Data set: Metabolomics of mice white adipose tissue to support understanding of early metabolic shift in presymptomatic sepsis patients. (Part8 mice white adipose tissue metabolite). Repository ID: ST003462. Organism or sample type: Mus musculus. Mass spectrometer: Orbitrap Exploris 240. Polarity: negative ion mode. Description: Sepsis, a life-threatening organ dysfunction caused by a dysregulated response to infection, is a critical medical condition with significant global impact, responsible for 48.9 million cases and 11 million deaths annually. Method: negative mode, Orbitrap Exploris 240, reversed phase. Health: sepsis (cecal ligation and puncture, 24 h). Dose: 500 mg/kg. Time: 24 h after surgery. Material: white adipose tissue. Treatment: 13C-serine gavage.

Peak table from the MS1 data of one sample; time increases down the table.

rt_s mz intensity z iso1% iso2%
443 300.026 8.4e4 - - -
443 301.023 5.9e4 - - -
443 102.934 5.4e4 - - -
443 255.124 4.0e4 - - -
443 353.013 3.3e4 - - -
443 357.196 8.3e4 - - -
444 255.062 8.7e4 - - -
444 371.255 7.9e4 - - -
444 259.119 3.1e4 - - -
444 625.430 1.2e5 - - -
444 224.027 1.0e5 - - -
444 225.025 9.3e4 - - -
444 671.435 8.8e4 - - -
444 739.424 5.1e4 - - -
444 661.407 4.9e4 - - -
444 242.038 3.9e4 - - -
444 271.119 3.6e4 - - -
445 185.082 1.4e5 - - -
446 210.077 8.0e4 - - -
446 177.997 5.3e4 - - -
447 313.112 4.6e4 - - -
448 415.954 1.1e5 - - -
448 431.030 8.8e4 - - -
448 403.197 3.9e4 - - -
448 152.035 4.4e4 - - -
448 267.160 3.5e4 - - -
448 299.187 3.4e4 - - -
449 152.978 3.8e4 - - -
450 165.979 1.9e5 - - -
450 159.103 5.5e4 - - -
450 297.171 3.7e4 - - -
452 435.958 1.9e5 - - -
452 102.934 5.5e4 - - -
452 185.118 8.4e4 - - -
452 269.085 6.2e4 - - -
453 188.951 1.1e5 - - -
453 190.949 9.1e4 - - -
453 294.065 9.0e4 - - -
454 214.926 3.5e4 - - -
454 417.213 7.1e4 - - -
454 744.784 3.1e4 - - -
455 102.933 6.8e4 - - -
455 388.890 3.0e4 - - -
456 134.988 1.8e5 - - -
456 345.155 9.5e4 - - -
456 152.035 8.9e4 - - -
456 287.150 6.2e4 - - -
456 410.865 3.1e4 - - -
456 147.947 3.7e4 - - -
457 133.907 5.3e4 - - -
458 178.904 3.9e4 - - -
458 477.778 3.5e4 - - -
458 483.792 3.1e4 - - -
458 221.082 8.0e4 - - -
458 384.861 7.7e4 - - -
458 399.977 6.2e4 - - -
460 102.934 6.9e4 - - -
460 327.831 4.1e4 - - -
460 446.161 3.7e4 - - -
460 399.994 3.3e4 - - -
461 431.229 1.6e5 1 20 -
461 413.191 7.9e4 - - -
461 496.790 3.4e4 - - -
462 373.045 8.9e4 - - -
462 102.934 6.3e4 - - -
462 505.049 5.7e4 - - -
462 204.897 3.8e4 - - -
462 329.085 1.2e5 - - -
462 102.957 3.2e4 - - -
463 369.228 9.3e4 - - -
463 133.906 7.9e4 - - -
463 198.932 4.4e4 - - -
464 387.099 1.8e5 - - -
464 199.134 1.5e5 - - -
464 173.118 9.0e4 - - -
464 377.070 8.2e4 - - -
464 249.113 8.0e4 - - -
464 283.101 5.7e4 - - -
464 423.076 5.7e4 - - -
464 452.923 4.4e4 - - -
464 494.816 3.4e4 - - -
464 141.936 3.2e4 - - -
464 690.750 3.0e4 - - -
464 298.047 1.6e5 - - -
464 281.027 1.6e5 - - -
464 411.980 1.3e5 1 28 -
464 299.043 1.2e5 - - -
464 426.952 1.2e5 - - -
464 223.028 9.6e4 - - -
464 429.051 9.4e4 - - -
464 315.058 7.8e4 - - -
464 489.973 7.8e4 1 36 -
464 457.982 5.7e4 - - -
464 481.962 5.1e4 - - -
464 386.860 4.0e4 - - -
464 227.129 3.8e4 - - -
465 440.042 4.9e4 - - -
465 368.977 4.6e4 - - -
465 395.892 3.8e4 - - -
465 186.934 3.5e4 - - -
465 392.894 3.4e4 - - -
466 416.208 1.0e5 - - -
466 211.134 5.2e4 - - -
466 442.167 4.8e4 - - -
466 517.779 4.7e4 - - -
466 94.917 3.5e4 - - -
466 133.907 8.6e4 - - -
466 329.234 7.4e4 - - -
466 327.164 5.1e4 - - -
466 193.858 4.2e4 - - -
466 426.829 4.0e4 - - -
466 112.989 3.9e4 - - -
466 216.864 3.4e4 - - -
467 465.211 8.5e4 - - -
467 534.781 5.9e4 - - -
467 248.922 3.5e4 - - -
467 498.785 3.4e4 - - -
468 496.140 1.0e5 - - -
468 449.952 1.0e5 - - -
468 253.145 8.7e4 - - -
468 486.112 7.9e4 - - -
468 747.692 5.9e4 - - -
468 669.749 5.0e4 - - -
468 390.872 3.4e4 - - -
468 474.835 1.5e5 - - -
469 343.894 3.5e4 - - -
470 370.003 2.0e5 - - -
470 427.989 1.8e5 - - -
470 355.029 1.5e5 - - -
470 365.921 1.4e5 - - -
470 594.217 7.8e4 - - -
470 326.188 4.3e4 - - -
470 616.768 4.2e4 - - -
470 604.792 3.1e4 - - -
470 363.925 1.6e5 - - -
470 447.980 1.4e5 - - -
470 400.973 1.2e5 - - -
470 239.060 8.7e4 - - -
470 328.956 6.7e4 - - -
470 528.166 3.6e4 - - -
470 256.921 3.3e4 - - -
471 121.905 4.1e4 - - -
471 184.856 3.7e4 - - -
471 121.923 3.0e4 - - -
471 235.934 3.0e4 - - -
472 383.244 1.3e5 1 31 -
472 396.891 9.0e4 - - -
472 688.752 7.5e4 - - -
472 384.935 5.9e4 - - -
472 275.906 8.2e4 - - -
472 474.781 5.1e4 - - -
472 598.854 4.8e4 - - -
472 544.819 4.7e4 - - -
472 392.894 4.0e4 - - -
472 541.824 3.9e4 - - -
472 266.896 3.9e4 - - -
472 678.797 3.7e4 - - -
472 325.907 3.6e4 - - -
472 214.880 3.2e4 - - -
472 141.868 3.0e4 - - -
473 129.976 1.0e5 - - -
473 601.762 8.8e4 - - -
473 102.934 7.8e4 - - -
473 411.881 6.2e4 - - -
473 265.148 4.4e4 - - -
473 342.854 3.8e4 - - -
473 480.811 3.8e4 - - -
473 188.888 3.4e4 - - -
474 223.901 8.0e4 - - -
474 503.989 4.7e4 - - -
474 309.857 4.1e4 - - -
474 556.817 3.3e4 - - -
474 476.776 2.0e5 - - -
474 542.822 1.0e5 - - -
474 315.181 8.6e4 - - -
474 219.951 8.5e4 - - -
474 754.740 7.7e4 - - -
474 191.932 6.0e4 - - -
474 478.777 5.9e4 - - -
474 507.876 3.4e4 - - -
474 131.944 3.2e4 - - -
474 520.911 3.1e4 - - -
475 420.251 1.2e5 - - -
475 437.241 7.5e4 - - -
475 442.167 3.5e4 - - -
475 186.113 3.4e4 - - -
475 127.942 3.0e4 - - -
475 410.812 3.1e4 - - -
476 253.919 1.7e5 - - -
476 443.949 9.8e4 - - -
476 556.764 6.4e4 - - -
476 158.939 4.2e4 - - -
476 147.939 4.0e4 - - -
477 616.769 3.8e4 - - -
477 539.825 3.8e4 - - -
477 341.179 3.5e4 - - -
477 666.841 3.0e4 - - -
477 394.818 3.2e4 - - -
478 438.098 1.8e5 - - -
478 223.134 1.1e5 - - -
478 554.720 7.7e4 - - -
478 622.761 5.9e4 - - -
478 236.105 5.5e4 - - -
478 257.919 5.2e4 - - -
478 402.867 4.1e4 - - -
478 117.000 4.0e4 - - -
478 178.904 3.3e4 - - -
478 240.855 3.2e4 - - -
479 239.067 1.0e5 - - -
479 418.041 9.2e4 - - -
479 180.067 6.9e4 - - -
479 358.841 5.0e4 - - -
479 147.942 4.2e4 - - -
479 474.192 3.4e4 - - -
479 519.779 3.3e4 - - -
479 197.939 3.2e4 - - -
479 187.861 1.2e5 - - -
479 622.707 6.9e4 - - -
479 756.740 4.3e4 - - -
479 214.926 4.1e4 - - -
479 690.694 3.9e4 - - -
479 231.871 3.4e4 - - -
480 484.790 1.0e5 - - -
480 435.206 8.7e4 - - -
480 624.755 4.4e4 - - -
480 321.872 3.8e4 - - -
480 488.808 3.7e4 - - -
481 403.849 4.2e4 - - -
481 209.919 3.7e4 - - -
481 171.947 3.3e4 - - -
481 195.139 8.4e4 - - -
481 207.968 5.0e4 - - -
481 598.779 3.2e4 - - -
482 463.967 9.9e4 - - -
482 199.887 4.9e4 - - -
482 556.817 4.3e4 - - -
482 484.163 3.9e4 - - -
482 348.839 3.7e4 - - -
482 372.900 3.4e4 - - -
482 822.727 3.2e4 - - -
482 576.861 3.1e4 - - -
483 620.764 1.2e5 - - -
483 373.954 9.7e4 - - -
483 223.901 8.0e4 - - -
483 102.933 7.2e4 - - -
483 327.831 5.4e4 - - -
483 375.950 4.6e4 - - -
483 260.917 4.6e4 - - -
483 437.222 3.7e4 - - -
483 493.197 3.5e4 - - -
483 401.993 1.2e5 - - -
483 421.956 1.2e5 - - -
483 194.082 9.4e4 - - -
483 439.888 6.0e4 - - -
483 538.826 3.8e4 - - -
483 174.865 3.4e4 - - -
484 515.201 5.8e4 - - -
484 793.690 4.1e4 - - -
484 494.193 4.0e4 - - -
484 582.881 3.6e4 - - -
484 363.883 3.2e4 - - -
484 126.874 3.1e4 - - -
485 748.723 4.2e4 - - -
485 189.940 4.0e4 - - -
485 601.324 1.0e5 - - -
485 502.224 9.6e4 - - -
485 223.901 7.5e4 - - -
485 477.778 3.9e4 - - -
485 380.922 3.7e4 - - -
486 492.195 1.4e5 - - -
486 384.161 1.2e5 - - -
486 219.951 8.6e4 - - -
486 487.994 8.0e4 - - -
486 482.166 7.8e4 - - -
486 646.188 4.7e4 - - -
486 362.941 4.5e4 - - -
486 175.962 4.3e4 - - -
486 346.864 4.2e4 - - -
486 174.926 4.1e4 - - -
486 186.934 3.8e4 - - -
486 494.816 3.1e4 - - -
487 334.010 1.7e5 - - -
487 344.038 1.7e5 - - -
487 362.049 1.1e5 - - -
487 382.012 1.1e5 - - -
487 99.926 7.7e4 - - -
487 369.986 7.5e4 - - -
487 336.007 5.8e4 - - -
487 147.947 4.2e4 - - -
487 325.997 3.9e4 - - -
487 283.856 3.7e4 - - -
487 227.165 1.4e5 - - -
487 394.085 8.9e4 - - -
487 338.022 8.8e4 - - -
487 102.934 7.8e4 - - -
487 359.031 6.6e4 - - -
487 404.114 5.4e4 - - -
487 526.851 4.8e4 - - -
487 498.785 3.7e4 - - -
487 418.093 3.2e4 - - -
487 414.851 3.2e4 - - -
488 457.311 1.0e5 - - -
488 393.894 4.7e4 - - -
489 411.306 1.8e5 - - -
489 328.904 8.9e4 - - -
489 610.810 4.9e4 - - -
489 343.893 4.7e4 - - -
489 100.953 3.2e4 - - -
489 173.909 7.9e4 - - -
489 471.837 7.6e4 - - -
489 325.833 6.8e4 - - -
489 178.911 5.8e4 - - -
489 224.909 4.4e4 - - -
489 261.900 3.2e4 - - -
490 330.827 3.0e4 - - -
490 417.850 3.0e4 - - -
491 482.790 1.3e5 - - -
491 316.948 9.3e4 - - -
491 212.921 4.6e4 - - -
491 274.859 4.3e4 - - -
491 87.925 3.8e4 - - -
491 184.890 3.4e4 - - -
491 256.921 3.2e4 - - -
491 201.911 3.1e4 - - -
491 337.861 1.1e5 - - -
491 223.901 8.2e4 - - -
491 440.886 7.0e4 - - -
491 464.803 5.0e4 - - -
491 274.960 4.7e4 - - -
491 312.172 4.1e4 - - -
491 321.872 3.6e4 - - -
491 324.908 3.6e4 - - -
491 673.741 3.5e4 - - -
491 149.004 3.3e4 - - -
491 678.798 3.0e4 - - -
493 484.834 4.4e4 - - -
493 363.882 3.7e4 - - -
493 172.868 1.5e5 - - -
493 660.824 4.7e4 - - -
493 390.871 4.4e4 - - -
493 417.891 3.7e4 - - -
493 386.859 3.3e4 - - -
493 218.952 3.2e4 - - -
493 146.884 3.1e4 - - -
494 151.884 7.5e4 - - -
494 310.857 6.5e4 - - -
494 295.137 5.2e4 - - -
494 160.893 4.6e4 - - -
494 744.784 4.0e4 - - -
494 204.897 3.5e4 - - -
495 328.827 1.4e5 - - -
495 608.809 1.3e5 - - -
495 195.874 9.4e4 - - -
495 125.899 7.3e4 - - -
495 190.933 6.0e4 - - -
495 398.887 3.4e4 - - -
495 686.753 1.0e5 - - -
495 339.807 5.8e4 - - -
495 330.899 4.0e4 - - -
495 450.842 3.1e4 - - -
496 292.869 7.1e4 - - -
496 530.792 5.0e4 - - -
496 209.919 4.4e4 - - -
496 496.790 4.0e4 - - -
496 126.905 3.3e4 - - -
496 164.895 3.1e4 - - -
496 185.845 1.3e5 - - -
496 444.022 1.0e5 - - -
496 451.967 7.8e4 - - -
496 437.944 7.4e4 - - -
496 530.867 6.6e4 - - -
496 453.787 5.8e4 - - -
496 193.997 3.1e4 - - -
497 525.989 1.8e5 - - -
497 792.690 9.9e4 - - -
497 223.901 9.7e4 - - -
497 429.048 7.8e4 - - -
497 521.999 7.6e4 - - -
497 445.977 6.5e4 - - -
497 502.008 6.2e4 - - -
497 619.767 5.8e4 - - -
497 446.906 5.5e4 - - -
497 489.825 4.8e4 - - -
497 483.792 3.5e4 - - -
497 576.862 3.3e4 - - -
497 594.838 3.1e4 - - -
498 404.846 1.7e5 - - -
498 462.805 9.7e4 - - -
498 294.869 5.3e4 - - -
498 227.901 4.1e4 - - -
498 672.780 4.1e4 - - -
498 507.876 3.9e4 - - -
498 283.137 3.5e4 - - -
498 197.890 1.5e5 - - -
498 248.887 1.4e5 - - -
498 257.176 6.4e4 - - -
498 616.768 4.5e4 - - -
498 318.872 3.4e4 - - -
499 242.944 1.7e5 - - -
499 724.703 5.3e4 - - -
